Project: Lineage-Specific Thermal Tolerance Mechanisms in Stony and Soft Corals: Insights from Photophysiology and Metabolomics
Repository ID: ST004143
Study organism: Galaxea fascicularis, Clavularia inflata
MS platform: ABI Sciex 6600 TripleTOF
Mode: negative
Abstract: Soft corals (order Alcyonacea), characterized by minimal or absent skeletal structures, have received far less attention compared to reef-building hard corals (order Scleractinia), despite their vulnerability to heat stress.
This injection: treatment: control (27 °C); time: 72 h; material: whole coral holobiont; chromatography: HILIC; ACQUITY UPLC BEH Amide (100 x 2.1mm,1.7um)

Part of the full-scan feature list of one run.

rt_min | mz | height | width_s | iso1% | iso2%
6.20 | 881.407 | 2.0e6 | 4 | - | -
6.20 | 577.950 | 1.9e6 | 5 | - | -
6.20 | 1014.881 | 1.9e6 | 6 | - | -
6.20 | 842.860 | 1.7e6 | 6 | - | -
6.20 | 910.429 | 1.7e6 | 5 | 67 | -
6.20 | 1044.912 | 1.7e6 | 6 | - | -
6.20 | 804.463 | 1.6e6 | 3 | 56 | -
6.20 | 672.436 | 1.4e6 | 7 | - | -
6.20 | 447.034 | 1.4e6 | 11 | - | -
6.20 | 436.019 | 1.4e6 | 7 | - | -
6.20 | 673.028 | 1.4e6 | 5 | - | -
6.20 | 1051.833 | 1.4e6 | 3 | - | -
6.20 | 1145.818 | 1.3e6 | 6 | - | -
6.20 | 783.460 | 1.3e6 | 5 | - | -
6.20 | 664.419 | 1.2e6 | 6 | 53 | -
6.20 | 905.369 | 1.2e6 | 5 | - | -
6.20 | 1096.885 | 1.2e6 | 5 | - | -
6.20 | 932.878 | 1.2e6 | 7 | - | -
6.20 | 834.845 | 1.1e6 | 7 | - | -
6.20 | 540.913 | 1.1e6 | 8 | - | -
6.20 | 751.482 | 1.1e6 | 5 | - | -
6.20 | 940.809 | 1.0e6 | 7 | - | -
6.20 | 928.829 | 1.0e6 | 6 | - | -
6.20 | 1088.866 | 9.8e5 | 4 | - | -
6.20 | 1083.809 | 9.3e5 | 5 | - | -
6.20 | 1130.965 | 8.7e5 | 3 | - | -
6.20 | 1038.842 | 8.2e5 | 5 | - | -
6.20 | 956.840 | 7.8e5 | 5 | - | -
6.20 | 1059.848 | 7.4e5 | 7 | - | -
6.20 | 529.038 | 7.3e5 | 9 | - | -
6.20 | 75.663 | 6.7e5 | 4 | - | -
6.21 | 630.932 | 2.9e6 | 6 | - | -
6.21 | 365.031 | 1.4e6 | 17 | - | -
6.21 | 1109.874 | 1.1e6 | 5 | - | -
6.21 | 811.887 | 1.1e6 | 5 | - | -
6.21 | 801.858 | 1.0e6 | 7 | - | -
6.21 | 331.000 | 8.5e5 | 7 | - | -
6.22 | 232.966 | 6.7e5 | 3 | - | -
6.22 | 80.012 | 6.4e5 | 5 | - | -
6.23 | 392.938 | 9.2e5 | 9 | - | -
6.24 | 367.112 | 1.4e6 | 3 | - | -
6.27 | 236.114 | 3.4e6 | 3 | - | -
6.27 | 310.151 | 1.4e6 | 3 | - | -
6.28 | 115.040 | 9.5e5 | 5 | - | -
6.28 | 163.043 | 6.1e5 | 3 | - | -
6.29 | 145.062 | 1.5e6 | 17 | - | -
6.30 | 99.020 | 9.0e6 | 5 | - | -
6.32 | 242.080 | 3.9e6 | 3 | - | -
6.33 | 316.117 | 1.1e6 | 3 | - | -
6.33 | 103.004 | 9.8e5 | 15 | - | -
6.34 | 104.035 | 1.8e6 | 17 | - | -
6.34 | 172.063 | 9.0e5 | 33 | - | -
6.35 | 99.020 | 9.0e6 | 6 | - | -
6.35 | 267.072 | 6.8e6 | 3 | 9 | -
6.35 | 168.028 | 4.4e6 | 4 | 6 | -
6.35 | 128.035 | 2.9e6 | 7 | - | -
6.35 | 102.056 | 2.4e6 | 5 | - | -
6.35 | 250.031 | 2.4e6 | 5 | - | -
6.35 | 414.037 | 9.2e5 | 5 | - | -
6.35 | 182.047 | 7.0e5 | 35 | - | -
6.35 | 496.040 | 6.3e5 | 5 | - | -
6.37 | 332.034 | 8.8e5 | 6 | - | -
6.37 | 684.008 | 6.1e5 | 5 | - | -
6.39 | 176.093 | 6.3e5 | 42 | - | -
6.40 | 280.104 | 8.9e5 | 3 | - | -
6.42 | 141.017 | 1.3e7 | 3 | - | -
6.42 | 367.105 | 7.5e5 | 5 | - | -
6.43 | 193.035 | 8.5e5 | 25 | - | -
6.43 | 125.024 | 6.9e5 | 6 | - | -
6.44 | 82.041 | 4.7e6 | 11 | - | -
6.46 | 82.030 | 2.9e6 | 21 | - | -
6.46 | 87.009 | 2.9e6 | 9 | - | -
6.46 | 144.067 | 9.0e5 | 20 | - | -
6.46 | 195.051 | 8.8e5 | 17 | - | -
6.48 | 161.046 | 9.0e6 | 6 | 8 | -
6.48 | 177.040 | 4.1e6 | 10 | 6 | -
6.48 | 359.119 | 2.1e6 | 4 | - | -
6.48 | 278.981 | 2.0e6 | 7 | 14 | -
6.48 | 159.030 | 1.4e6 | 29 | - | -
6.48 | 222.062 | 1.4e6 | 7 | - | -
6.48 | 215.033 | 9.5e5 | 6 | - | -
6.48 | 101.024 | 9.5e5 | 30 | - | -
6.48 | 99.009 | 9.5e5 | 10 | - | -
6.48 | 129.019 | 9.1e5 | 27 | - | -
6.48 | 131.046 | 8.0e5 | 15 | - | -
6.48 | 85.029 | 6.2e5 | 23 | - | -
6.49 | 106.005 | 6.5e5 | 118 | - | -
6.50 | 132.030 | 8.4e5 | 9 | - | -
6.51 | 273.038 | 3.9e6 | 3 | - | -
6.52 | 149.995 | 6.3e6 | 118 | - | -
6.59 | 106.041 | 6.4e6 | 52 | 7 | -
6.60 | 99.020 | 9.5e6 | 14 | - | -
6.60 | 240.871 | 4.4e6 | 8 | - | -
6.60 | 238.870 | 3.0e6 | 9 | - | -
6.60 | 237.871 | 2.9e6 | 8 | - | -
6.60 | 242.873 | 1.8e6 | 8 | - | -
6.60 | 239.871 | 1.8e6 | 9 | - | -
6.60 | 236.870 | 1.6e6 | 9 | - | -
6.60 | 162.893 | 9.2e5 | 8 | - | -
6.60 | 503.162 | 8.9e5 | 3 | - | -
